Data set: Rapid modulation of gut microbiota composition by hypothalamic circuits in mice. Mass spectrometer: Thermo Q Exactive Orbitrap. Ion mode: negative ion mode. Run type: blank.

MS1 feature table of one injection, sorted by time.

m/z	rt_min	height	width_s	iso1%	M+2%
162.7840	6.75	7.2e4	64	-	-
138.0321	6.75	6.1e4	38	-	-
275.9057	6.75	5.6e4	26	-	-
289.8725	6.75	5.6e4	38	-	-
304.8499	6.75	5.5e4	93	-	-
120.9005	6.75	5.3e4	35	-	-
136.8959	6.75	5.2e4	74	-	-
292.8961	6.80	7.7e4	55	-	-
160.7882	6.80	7.2e4	93	-	-
254.9388	6.80	6.0e4	119	-	-
144.8667	6.80	5.0e4	38	-	-
111.0214	6.80	4.8e4	54	-	-
187.8439	6.80	4.5e4	35	-	-
267.8739	6.86	9.7e4	74	-	-
125.9016	6.86	7.8e4	38	-	-
142.8696	6.86	6.6e4	132	-	-
198.9550	6.86	3.8e4	22	-	-
232.8793	6.86	3.5e4	48	-	-
91.0283	6.91	1.6e5	45	-	-
378.8103	6.91	9.1e4	64	-	-
136.0164	6.91	7.5e4	80	-	-
142.8770	6.91	6.6e4	87	-	-
134.9157	6.91	4.3e4	54	-	-
359.8317	6.91	4.0e4	16	-	-
242.9070	6.91	3.4e4	42	-	-
189.8708	6.96	1.9e5	22	-	-
91.0274	6.96	1.7e5	87	-	-
164.8305	6.96	1.1e5	19	-	-
191.8832	6.96	1.0e5	93	-	-
249.8908	6.96	7.4e4	51	-	-
183.0556	6.96	6.7e4	109	-	-
188.9500	6.96	6.5e4	106	-	-
187.7928	6.96	6.2e4	174	-	-
161.0467	6.96	5.0e4	25	-	-
352.9427	6.96	4.5e4	48	-	-
189.9283	6.96	4.5e4	58	-	-
249.9423	6.96	4.4e4	38	-	-
137.0003	6.96	4.4e4	90	-	-
189.8500	7.02	1.8e5	115	-	-
192.9295	7.02	1.8e5	174	-	-
164.9485	7.02	8.6e4	109	-	-
320.8866	7.02	6.2e4	58	-	-
307.8513	7.02	6.0e4	64	-	-
124.8869	7.02	5.2e4	119	-	-
128.0116	7.02	5.1e4	22	-	-
76.9691	7.02	4.2e4	48	-	-
191.8631	7.07	2.0e5	64	-	-
248.8870	7.07	1.5e5	119	-	-
340.8357	7.07	1.1e5	93	-	-
168.8765	7.07	9.1e4	119	-	-
206.7896	7.07	7.5e4	48	-	-
384.8461	7.07	6.4e4	70	-	-
246.0571	7.07	5.6e4	38	-	-
169.8749	7.07	5.4e4	67	-	-
90.9901	7.07	4.7e4	29	-	-
244.9599	7.07	4.6e4	41	-	-
106.0421	7.07	4.4e4	29	-	-
101.0254	7.07	4.3e4	32	-	-
138.9081	7.12	1.4e5	135	-	-
174.8658	7.12	1.3e5	106	-	-
164.8298	7.12	1.2e5	106	-	-
141.8626	7.12	4.4e4	45	-	-
227.9011	7.12	4.0e4	25	-	-
263.8539	7.18	1.1e5	174	-	-
162.8539	7.18	6.5e4	19	-	-
112.9925	7.18	6.2e4	132	-	-
326.8304	7.18	5.4e4	32	-	-
247.9884	7.18	4.3e4	19	-	-
194.0134	7.18	3.7e4	22	-	-
164.8442	7.23	9.7e4	29	-	-
90.9930	7.23	6.8e4	81	-	-
160.8569	7.23	5.7e4	57	-	-
174.9345	7.23	5.4e4	141	-	-
180.8820	7.23	4.7e4	77	-	-
190.8634	7.23	4.7e4	38	-	-
145.9429	7.23	4.5e4	70	-	-
123.0213	7.23	4.4e4	38	-	-
242.9436	7.23	4.4e4	26	-	-
229.8745	7.23	3.9e4	32	-	-
192.8563	7.28	1.3e5	109	-	-
160.8542	7.28	8.8e4	32	-	-
61.9899	7.28	5.6e4	35	-	-
166.0156	7.28	4.6e4	48	-	-
388.8414	7.28	4.2e4	26	-	-
189.8708	7.34	1.4e5	32	-	-
154.9667	7.34	9.0e4	42	-	-
130.8763	7.34	8.1e4	100	-	-
147.9402	7.34	6.1e4	77	-	-
166.8927	7.34	5.3e4	32	-	-
212.9162	7.34	4.3e4	23	-	-
158.9796	7.34	4.2e4	70	-	-
260.8583	7.39	9.8e4	13	-	-
217.8780	7.39	8.3e4	122	-	-
191.9293	7.39	8.1e4	157	-	-
330.8414	7.39	6.1e4	154	-	-
218.8819	7.39	4.9e4	42	-	-
150.9717	7.39	4.4e4	26	-	-
167.8346	7.39	4.4e4	48	-	-
331.0002	7.39	4.1e4	39	-	-
137.9879	7.44	1.7e5	16	-	-
90.9816	7.44	1.7e5	86	-	-
300.8276	7.44	1.5e5	154	-	-
144.9445	7.44	1.2e5	138	-	-
164.8442	7.44	1.0e5	26	-	-
134.8708	7.44	6.4e4	35	-	-
167.9045	7.44	5.4e4	74	-	-
187.7944	7.44	4.5e4	32	-	-
219.9680	7.44	3.7e4	54	-	-
198.8405	7.44	3.3e4	51	-	-
91.0281	7.50	1.5e5	22	-	-
204.9446	7.50	4.5e4	39	-	-
134.0372	7.50	4.5e4	32	-	-
120.0216	7.50	4.0e4	38	-	-
377.8135	7.50	4.0e4	19	-	-
408.7842	7.55	1.3e5	128	-	-
238.9158	7.55	6.6e4	187	-	-
140.0367	7.55	5.5e4	99	-	-
249.8907	7.55	4.4e4	19	-	-
191.9330	7.60	1.2e5	148	-	-
131.0726	7.60	6.6e4	45	-	-
336.8588	7.60	6.0e4	48	-	-
125.0006	7.60	3.4e4	32	-	-
298.8306	7.71	1.7e5	161	-	-
160.8980	7.71	1.0e5	39	-	-
194.9249	7.71	9.8e4	112	-	-
162.8956	7.71	9.5e4	74	-	-
176.8443	7.71	7.8e4	68	-	-
410.7823	7.71	7.6e4	67	-	-
317.8804	7.71	4.5e4	22	-	-
71.0139	7.71	4.5e4	58	-	-
212.9656	7.77	1.0e5	100	-	-
122.0261	7.77	5.1e4	29	-	-
242.8524	7.77	4.5e4	48	-	-
189.8708	7.82	1.6e5	94	-	-
160.8527	7.82	9.3e4	42	-	-
187.8941	7.82	7.6e4	16	-	-
306.8468	7.82	7.2e4	102	-	-
110.0261	7.82	6.7e4	229	-	-
192.9334	7.82	5.1e4	170	-	-
112.0055	7.82	4.8e4	42	-	-
184.9029	7.82	4.2e4	48	-	-
101.0255	7.82	4.2e4	26	-	-
189.9324	7.87	1.4e5	164	-	-
136.0528	7.87	5.6e4	48	-	-
112.0167	7.87	4.9e4	58	-	-
174.9628	7.87	4.5e4	35	-	-
285.9083	7.92	7.5e4	35	-	-
162.7845	7.92	6.3e4	113	-	-
150.9718	7.92	5.4e4	74	-	-
188.9500	7.92	5.3e4	42	-	-
142.9974	7.92	4.7e4	22	-	-
112.9547	7.92	4.7e4	174	-	-
193.8598	7.92	3.5e4	45	-	-
304.8501	7.98	5.7e4	42	-	-
92.0106	7.98	4.9e4	16	-	-
242.9076	7.98	4.6e4	32	-	-
111.0214	7.98	4.0e4	35	-	-
127.0527	7.98	3.7e4	26	-	-
76.9691	7.98	3.2e4	29	-	-
350.8603	8.03	1.0e5	77	-	-
273.8823	8.03	9.3e4	113	-	-
160.8987	8.03	8.4e4	48	-	-
155.9482	8.03	7.6e4	81	-	-
153.0318	8.03	4.7e4	29	-	-
410.7821	8.03	4.0e4	26	-	-
177.0415	8.03	3.6e4	39	-	-
160.7888	8.14	7.2e4	68	-	-
182.9223	8.19	1.8e5	110	-	-
502.7649	8.19	9.9e4	29	-	-
84.9437	8.19	6.4e4	216	-	-
339.2002	8.19	5.1e4	26	-	-
159.0674	8.19	4.5e4	39	-	-
357.8340	8.19	4.3e4	45	-	-
252.7777	8.19	3.8e4	26	-	-
157.0139	8.25	3.9e4	45	-	-
91.0272	8.30	2.1e5	61	-	-
132.9557	8.30	1.8e5	58	-	-
418.8130	8.30	1.5e5	87	-	-
94.9958	8.30	6.8e4	87	-	-
117.0571	8.30	5.6e4	87	-	-
174.9629	8.30	5.0e4	32	-	-
139.0162	8.30	4.7e4	16	-	-
110.9771	8.30	3.1e4	26	-	-
62.0014	8.30	2.9e4	36	-	-
226.8017	8.36	1.8e5	45	-	-
166.9089	8.36	1.3e5	167	-	-
199.8506	8.36	1.1e5	93	-	-
159.8878	8.36	9.2e4	48	-	-
232.7643	8.36	7.7e4	16	-	-
107.9951	8.36	6.7e4	84	-	-
188.9137	8.36	6.4e4	65	-	-
118.9938	8.36	5.8e4	216	-	-
154.9667	8.36	5.6e4	13	-	-
390.8698	8.36	4.7e4	39	-	-
249.8906	8.36	4.3e4	36	-	-
215.8765	8.36	4.0e4	26	-	-
201.8486	8.41	8.1e4	39	-	-
276.9220	8.41	6.9e4	117	-	-
257.9739	8.41	6.0e4	129	-	-
352.9430	8.41	5.9e4	36	-	-
